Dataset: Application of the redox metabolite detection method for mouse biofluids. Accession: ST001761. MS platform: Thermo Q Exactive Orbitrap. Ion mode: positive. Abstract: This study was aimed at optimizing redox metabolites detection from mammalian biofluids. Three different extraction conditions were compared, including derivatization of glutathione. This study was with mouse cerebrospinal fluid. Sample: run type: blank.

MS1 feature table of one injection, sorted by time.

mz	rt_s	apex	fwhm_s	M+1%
188.027	365	3.7e4	23	-
344.315	365	3.4e4	11	-
404.236	365	2.8e4	8	-
212.061	365	2.7e4	9	-
74.098	367	6.0e4	18	-
200.201	367	3.6e4	23	-
190.116	367	3.5e4	12	-
364.342	367	3.5e4	11	-
169.086	367	3.3e4	15	-
220.182	367	3.2e4	24	-
159.149	368	4.7e4	14	-
85.076	368	3.8e4	23	-
136.076	368	3.8e4	6	-
183.102	368	3.7e4	14	-
230.175	368	3.1e4	8	-
138.091	370	3.6e4	12	-
131.118	370	3.4e4	26	-
195.084	371	6.9e4	42	-
309.227	371	3.7e4	9	-
125.096	371	3.6e4	17	-
192.112	373	5.2e4	29	-
190.100	373	4.7e4	30	-
213.123	373	4.1e4	23	-
708.486	373	3.9e4	30	-
158.118	373	3.6e4	15	-
87.063	374	4.1e4	27	-
104.074	374	3.7e4	15	-
132.102	374	3.5e4	27	-
205.144	374	3.5e4	21	-
108.081	374	3.2e4	32	-
197.084	374	2.8e4	14	-
168.138	376	4.2e4	53	-
400.254	376	4.1e4	8	-
200.164	376	3.8e4	32	-
521.381	376	3.1e4	17	-
234.072	377	5.4e4	6	-
332.005	377	5.1e4	35	-
88.051	377	4.9e4	84	-
207.124	377	3.6e4	14	-
231.134	377	3.3e4	12	-
185.165	377	2.9e4	8	-
290.268	377	2.7e4	24	-
159.157	379	3.8e4	39	-
297.147	380	5.7e4	38	-
212.073	380	5.0e4	33	-
234.072	380	4.4e4	17	-
193.122	380	4.0e4	44	-
104.067	380	3.9e4	8	-
129.066	380	3.6e4	6	-
109.076	380	3.4e4	21	-
232.040	382	6.9e4	39	-
244.190	382	6.6e4	389	-
246.133	382	4.9e4	17	-
185.117	382	4.7e4	23	-
177.091	382	4.7e4	113	-
159.100	382	4.6e4	18	-
198.124	382	4.4e4	24	-
111.055	382	4.2e4	45	-
125.082	382	3.5e4	12	-
178.134	382	2.7e4	20	-
194.075	383	6.4e4	105	-
876.798	383	4.3e4	9	-
136.112	383	4.0e4	51	-
430.388	383	3.9e4	41	-
258.156	383	3.7e4	8	-
326.146	383	3.3e4	23	-
193.134	383	2.9e4	9	-
448.349	383	2.8e4	12	-
194.077	385	6.0e4	18	-
234.134	385	4.3e4	78	-
306.300	385	3.1e4	12	-
405.299	386	3.8e4	42	-
125.096	386	3.0e4	14	-
170.154	386	2.7e4	12	-
224.128	388	5.2e4	44	-
144.113	388	5.1e4	50	-
153.102	388	4.8e4	107	-
115.075	388	4.5e4	20	-
124.039	388	4.4e4	63	-
185.154	388	4.1e4	33	-
284.206	388	4.0e4	18	-
229.235	388	3.9e4	59	-
305.303	388	3.9e4	21	-
145.170	388	3.8e4	14	-
432.238	388	3.8e4	18	-
342.202	388	3.4e4	15	-
550.217	388	3.1e4	11	-
267.173	389	5.3e4	68	-
285.200	389	3.5e4	11	-
577.413	389	3.3e4	21	-
437.043	389	3.3e4	14	-
291.253	389	3.0e4	21	-
289.176	391	6.1e4	54	-
188.129	391	4.8e4	120	-
362.211	391	3.5e4	8	-
355.116	391	3.3e4	35	-
160.097	391	2.9e4	15	-
118.068	392	3.3e4	41	-
144.927	392	3.0e4	11	-
292.035	394	3.5e4	14	-
